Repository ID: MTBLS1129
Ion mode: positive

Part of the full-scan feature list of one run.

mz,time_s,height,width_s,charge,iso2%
526.320,245,3.4e4,2,-,-
648.601,245,3.1e4,1,-,-
624.782,245,3.0e4,1,-,-
615.775,245,2.9e4,2,-,-
798.210,245,2.9e4,2,2,-
644.170,245,2.7e4,1,-,-
642.970,245,2.3e4,2,-,-
636.366,245,2.0e4,2,-,-
651.390,245,1.8e4,2,-,-
542.016,246,6.2e4,2,3,-
534.841,246,6.1e4,2,-,-
537.161,246,5.7e4,2,3,-
532.664,246,5.6e4,2,3,-
640.591,246,5.4e4,2,-,-
638.800,246,4.9e4,2,-,-
533.656,246,4.9e4,2,-,-
805.989,246,4.6e4,2,-,-
544.490,246,4.6e4,2,3,-
624.587,246,4.5e4,2,-,-
643.401,246,4.2e4,1,-,-
644.794,246,3.8e4,1,-,-
640.969,246,3.5e4,2,-,-
636.787,246,3.4e4,2,-,-
539.343,246,3.3e4,2,-,-
641.368,246,3.3e4,2,-,-
633.587,246,3.3e4,2,-,-
798.465,246,3.0e4,2,-,-
645.369,246,2.6e4,2,-,-
788.982,246,2.6e4,2,-,-
633.785,246,2.5e4,2,-,-
641.570,246,2.5e4,2,-,-
633.165,246,2.4e4,1,-,-
540.661,246,2.3e4,1,-,-
650.375,246,2.2e4,1,-,-
547.812,246,2.1e4,2,-,-
546.675,246,5.6e4,2,-,-
551.505,246,5.3e4,2,-,-
539.514,246,5.1e4,2,-,-
653.396,246,5.1e4,2,-,-
541.162,246,5.1e4,1,-,-
540.334,246,5.1e4,1,-,-
543.336,246,5.1e4,2,-,-
806.735,246,4.7e4,2,-,-
653.196,246,4.3e4,2,-,-
546.841,246,4.1e4,2,-,-
657.404,246,3.9e4,2,-,-
636.991,246,3.6e4,2,-,-
535.332,246,3.2e4,2,-,-
806.479,246,3.0e4,1,-,-
649.770,246,2.9e4,1,-,-
660.781,246,2.8e4,1,-,-
809.469,246,2.8e4,1,-,-
541.657,246,2.7e4,2,-,-
651.973,246,2.7e4,2,-,-
809.217,246,2.5e4,2,-,-
820.218,246,2.4e4,2,-,-
652.976,246,2.1e4,1,-,-
548.162,246,5.5e4,2,2,-
652.610,246,5.2e4,2,-,-
647.602,246,4.9e4,2,-,-
658.203,246,4.9e4,2,-,-
549.352,246,4.9e4,2,2,-
541.000,246,4.8e4,2,-,-
817.734,246,4.7e4,2,-,-
551.665,246,4.7e4,2,3,-
645.595,246,4.6e4,1,-,-
546.517,246,4.5e4,2,2,-
658.779,246,4.3e4,2,-,-
548.335,246,4.3e4,2,-,-
653.602,246,4.2e4,2,-,-
652.203,246,3.3e4,2,-,-
666.211,246,3.1e4,1,-,-
549.163,246,3.1e4,2,-,-
645.798,246,3.0e4,1,-,-
552.815,246,2.5e4,1,-,-
820.482,246,2.5e4,1,-,-
658.378,246,2.4e4,1,-,-
660.580,246,2.2e4,2,-,-
811.000,246,2.2e4,2,-,-
555.315,246,2.1e4,1,-,-
662.202,247,5.4e4,2,-,-
558.843,247,5.1e4,2,-,-
542.675,247,4.7e4,3,-,-
828.746,247,4.7e4,2,-,-
559.669,247,4.2e4,2,2,-
665.221,247,4.2e4,1,-,-
656.409,247,4.1e4,2,-,-
642.190,247,4.1e4,2,-,-
667.588,247,3.8e4,1,-,-
658.578,247,3.6e4,2,-,-
667.789,247,3.5e4,2,-,-
667.386,247,3.4e4,2,-,-
669.586,247,3.3e4,1,-,-
670.787,247,3.2e4,2,-,-
553.166,247,3.2e4,2,2,-
547.165,247,3.0e4,3,-,-
552.666,247,2.5e4,1,-,-
561.820,247,2.1e4,1,-,-
561.353,247,5.8e4,2,-,-
837.021,247,5.5e4,2,-,-
667.006,247,5.3e4,2,-,-
562.526,247,4.7e4,2,-,-
676.393,247,4.5e4,2,1,64
569.178,247,4.1e4,2,-,-
561.183,247,4.0e4,2,-,-
671.009,247,3.9e4,2,-,-
577.331,247,3.7e4,2,-,-
671.213,247,3.6e4,2,-,-
562.671,247,3.4e4,1,-,-
659.802,247,3.3e4,1,-,-
557.350,247,3.1e4,2,-,-
840.000,247,3.0e4,2,-,-
676.589,247,3.0e4,2,-,-
676.191,247,2.9e4,2,-,-
556.023,247,2.7e4,2,-,-
678.192,247,2.6e4,1,-,-
678.821,247,6.1e4,2,-,-
564.683,247,6.0e4,3,-,-
568.532,247,6.0e4,2,3,-
670.020,247,6.0e4,2,-,-
674.043,247,5.5e4,2,-,-
849.268,247,5.4e4,1,2,-
572.853,247,5.2e4,2,-,-
838.261,247,5.2e4,2,2,-
848.029,247,4.8e4,2,-,-
670.414,247,4.2e4,3,-,-
679.814,247,4.0e4,2,-,-
575.678,247,3.9e4,2,-,-
566.843,247,3.8e4,2,-,-
688.819,247,3.7e4,1,-,-
850.022,247,3.7e4,2,-,-
560.343,247,3.0e4,5,3,-
679.593,247,2.9e4,2,-,-
571.171,247,2.9e4,2,-,-
767.468,247,2.7e4,7,-,-
563.670,247,2.7e4,1,-,-
687.196,247,2.7e4,1,-,-
684.993,247,2.4e4,1,-,-
581.515,248,6.0e4,2,-,-
569.030,248,5.8e4,2,-,-
570.174,248,5.5e4,2,2,-
575.185,248,4.9e4,2,-,-
691.635,248,4.2e4,2,-,-
859.037,248,3.9e4,2,-,-
265.163,248,3.8e4,8,-,-
177.112,248,3.8e4,8,-,-
685.395,248,3.4e4,1,-,-
688.398,248,2.9e4,2,-,-
689.396,248,2.3e4,2,-,-
855.518,248,2.3e4,5,-,-
871.778,248,6.1e4,2,-,-
570.349,248,5.7e4,2,3,-
871.527,248,5.7e4,2,-,-
582.179,248,4.6e4,2,2,-
687.829,248,4.5e4,2,-,-
701.429,248,4.4e4,2,-,-
590.189,248,4.2e4,2,-,-
589.337,248,4.0e4,1,-,-
679.418,248,3.6e4,6,-,-
582.334,248,3.6e4,2,-,-
583.836,248,3.3e4,2,-,-
694.198,248,2.9e4,1,-,-
693.799,248,2.6e4,2,-,-
702.406,248,2.3e4,2,-,-
585.188,248,6.1e4,2,2,-
882.788,248,5.8e4,2,-,-
701.627,248,5.5e4,2,-,-
593.368,248,5.3e4,2,-,-
696.431,248,5.1e4,3,-,-
592.361,248,5.0e4,2,3,-
590.549,248,5.0e4,2,-,-
591.187,248,4.8e4,3,-,-
705.238,248,4.4e4,2,-,-
870.040,248,4.2e4,2,2,-
577.855,248,3.9e4,2,-,-
697.425,248,3.9e4,1,-,-
243.152,248,3.7e4,7,-,-
599.344,248,3.5e4,2,-,-
584.835,248,3.5e4,2,2,-
596.342,248,3.3e4,2,2,-
582.537,248,3.1e4,2,-,-
702.606,248,2.7e4,1,-,-
494.301,248,2.1e4,3,-,-
892.301,248,5.9e4,2,2,-
882.534,248,5.4e4,1,-,-
710.435,248,5.2e4,2,-,-
612.872,248,5.0e4,2,3,-
597.192,248,4.6e4,2,2,-
592.189,248,4.6e4,2,2,-
593.188,248,3.8e4,2,-,-
881.046,248,3.3e4,2,-,-
700.439,248,3.3e4,2,-,-
503.308,248,2.6e4,8,-,-
309.191,248,2.6e4,7,-,-
606.553,249,5.4e4,2,-,-
603.366,249,5.2e4,2,3,-
726.056,249,5.1e4,2,-,-
893.546,249,5.1e4,2,2,-
893.789,249,4.7e4,2,-,-
594.871,249,4.1e4,2,-,-
719.236,249,4.0e4,2,-,-
221.138,249,4.0e4,8,-,-
607.197,249,3.9e4,2,-,-
723.048,249,2.7e4,2,-,-
606.846,249,2.6e4,2,-,-
726.657,249,6.0e4,2,-,-
727.654,249,5.6e4,2,-,-
903.309,249,5.5e4,2,2,-
903.558,249,5.4e4,2,1,-
728.441,249,5.3e4,2,-,-
605.204,249,4.6e4,2,2,-
904.796,249,4.3e4,2,-,-
604.193,249,3.9e4,2,-,-
723.443,249,3.7e4,7,-,-
606.695,249,3.4e4,2,3,-
711.409,249,3.0e4,2,-,-
535.617,249,2.9e4,1,-,-
729.224,249,2.9e4,1,-,-
903.057,249,2.9e4,1,-,-
604.367,249,2.9e4,5,3,-
905.055,249,2.8e4,1,-,-
604.554,249,2.4e4,2,2,-
199.126,249,2.4e4,6,-,-
620.879,249,6.0e4,2,3,-
613.057,249,5.9e4,2,-,-
914.317,249,5.1e4,2,2,-
914.565,249,4.5e4,2,-,-
734.859,249,4.4e4,2,-,-
915.555,249,4.1e4,2,2,-
531.607,249,3.7e4,2,-,-
530.910,249,3.7e4,2,-,-
619.705,249,3.3e4,2,-,-
133.085,249,3.2e4,7,-,-
714.440,249,3.0e4,3,-,-
615.202,249,3.0e4,2,-,-
600.048,249,3.0e4,2,-,-
722.851,249,2.9e4,2,-,-
526.035,249,2.8e4,2,-,-
614.376,249,2.7e4,2,3,-
621.355,249,2.7e4,1,-,-
735.658,249,2.6e4,2,-,-
745.459,249,2.6e4,1,-,-
729.423,249,2.4e4,1,-,-
914.064,249,2.4e4,2,-,-
526.178,249,2.2e4,1,-,-
899.543,249,2.2e4,2,-,-
745.257,250,6.1e4,2,-,-
627.717,250,5.7e4,2,-,-
613.376,250,5.6e4,2,3,-
617.704,250,5.5e4,2,3,-
744.268,250,5.4e4,2,-,-
925.580,250,4.9e4,2,-,-
745.851,250,4.8e4,2,-,-
544.481,250,4.7e4,2,-,-
621.708,250,4.7e4,2,-,-
623.391,250,4.5e4,2,-,-
925.324,250,4.5e4,2,2,-
611.704,250,4.3e4,2,2,-
543.769,250,4.2e4,2,-,-
537.191,250,4.1e4,1,-,-
926.814,250,4.1e4,1,-,-
537.759,250,3.9e4,2,-,-
625.702,250,3.8e4,2,-,-
626.714,250,3.7e4,2,-,-
737.446,250,3.5e4,2,-,-
538.329,250,3.4e4,5,-,-
925.068,250,2.7e4,2,-,-
530.761,250,2.6e4,1,-,-
528.471,250,2.5e4,2,-,-
543.341,250,2.5e4,2,-,-
632.713,250,5.7e4,2,1,-
620.706,250,5.6e4,2,2,-
752.669,250,5.6e4,2,-,-
744.655,250,5.6e4,2,-,-
753.464,250,5.0e4,2,1,-
544.336,250,4.9e4,2,-,-
544.191,250,4.9e4,2,-,-
538.610,250,4.5e4,2,-,-
754.856,250,4.4e4,2,-,-
537.903,250,4.4e4,3,-,-
753.072,250,4.3e4,2,-,-
937.820,250,4.2e4,2,-,-
936.329,250,4.2e4,2,-,-
754.066,250,4.1e4,2,-,-
534.764,250,3.9e4,2,-,-
627.863,250,3.8e4,2,-,-
926.561,250,3.7e4,2,-,-
937.564,250,3.5e4,2,-,-
752.470,250,3.4e4,2,-,-
544.901,250,3.4e4,2,-,-
549.073,250,3.2e4,1,-,-
547.627,250,3.1e4,1,-,-
541.190,250,2.8e4,2,-,-
636.367,250,2.7e4,2,-,-
545.046,250,2.6e4,2,-,-
634.067,250,2.5e4,2,-,-
758.462,250,2.4e4,2,-,-
949.079,250,2.4e4,1,-,-
634.365,250,2.1e4,1,-,-
762.471,250,5.9e4,2,-,-
762.669,250,5.9e4,2,1,-
761.676,250,5.8e4,2,-,-
637.904,250,5.8e4,2,-,-
761.473,250,5.8e4,2,-,-
550.626,250,5.2e4,2,-,-
634.896,250,5.2e4,3,-,-
556.627,250,5.2e4,2,-,-
639.555,250,5.1e4,3,-,-
635.072,250,5.0e4,2,-,-
635.384,250,4.8e4,4,-,-
762.868,250,4.4e4,2,-,-
936.581,250,4.4e4,2,-,-
549.630,250,4.1e4,2,-,-
947.336,250,4.1e4,2,-,-
761.878,250,4.0e4,2,-,-
639.718,250,3.9e4,2,2,-
550.069,250,3.8e4,2,-,-
947.586,250,3.8e4,2,-,-
543.631,250,3.7e4,2,-,-
771.671,250,3.7e4,2,-,-
635.217,250,3.6e4,2,-,-
544.759,250,3.5e4,2,-,-
636.215,250,3.3e4,2,2,-
948.824,250,3.1e4,2,-,-
557.484,250,2.6e4,2,-,-
657.377,250,2.0e4,2,-,-
771.474,251,5.9e4,2,-,-
771.277,251,5.6e4,2,-,-
644.741,251,5.2e4,2,-,-
553.771,251,5.0e4,2,-,-
556.063,251,5.0e4,2,-,-
556.922,251,4.9e4,2,-,-
556.205,251,4.8e4,2,-,-
555.924,251,4.5e4,2,-,-
562.637,251,4.3e4,2,-,-
642.716,251,4.2e4,2,-,-
559.920,251,4.2e4,2,-,-
557.621,251,4.0e4,2,-,-
642.894,251,4.0e4,1,-,-
553.631,251,4.0e4,2,-,-
550.338,251,3.9e4,2,-,-
770.683,251,3.7e4,2,-,-
636.568,251,3.7e4,2,-,-
561.646,251,3.7e4,2,-,-
543.483,251,3.7e4,3,-,-
643.721,251,3.6e4,2,-,-
763.459,251,3.5e4,2,-,-
958.340,251,3.4e4,2,2,-
959.828,251,3.4e4,2,-,-
641.219,251,3.4e4,1,2,-
958.590,251,3.2e4,2,-,-
781.068,251,3.1e4,2,-,-
772.467,251,3.0e4,2,-,-
779.489,251,2.8e4,2,-,-
560.772,251,2.8e4,2,-,-
570.347,251,2.7e4,2,-,-
651.223,251,2.5e4,2,-,-
562.081,251,2.5e4,2,-,-
648.724,251,2.4e4,2,-,-
564.619,251,2.2e4,2,-,-
661.237,251,5.9e4,2,3,-
652.906,251,5.9e4,2,3,-
780.082,251,5.8e4,2,-,-
562.351,251,5.5e4,2,-,-
563.062,251,5.5e4,2,-,-
562.495,251,5.2e4,2,-,-
563.204,251,5.2e4,2,-,-
779.293,251,5.2e4,2,-,-
569.636,251,5.0e4,2,-,-
652.082,251,4.9e4,2,3,-
562.927,251,4.8e4,3,-,-
563.771,251,4.8e4,3,-,-
780.277,251,4.7e4,2,-,-
770.477,251,4.7e4,2,-,-
650.227,251,4.5e4,2,-,-
563.348,251,4.4e4,1,-,-
780.474,251,4.3e4,3,-,-
649.580,251,4.3e4,2,-,-
788.091,251,4.2e4,3,-,-
787.894,251,3.9e4,2,-,-
563.623,251,3.9e4,2,-,-
568.083,251,3.9e4,2,-,-
779.882,251,3.6e4,2,-,-
561.787,251,3.6e4,2,-,-
654.725,251,3.5e4,2,-,-
642.075,251,3.5e4,2,-,-
559.776,251,3.5e4,2,-,-
959.585,251,3.5e4,2,-,-
563.914,251,3.4e4,2,-,-
561.931,251,3.3e4,2,-,-
562.778,251,3.2e4,2,-,-
560.059,251,3.2e4,2,-,-
556.349,251,3.2e4,2,-,-
649.729,251,3.2e4,2,-,-
668.251,251,3.1e4,2,-,-
560.628,251,2.9e4,2,-,-
969.344,251,2.9e4,2,-,-
570.202,251,2.8e4,2,-,-
789.877,251,2.5e4,2,-,-
657.088,251,2.4e4,2,-,-
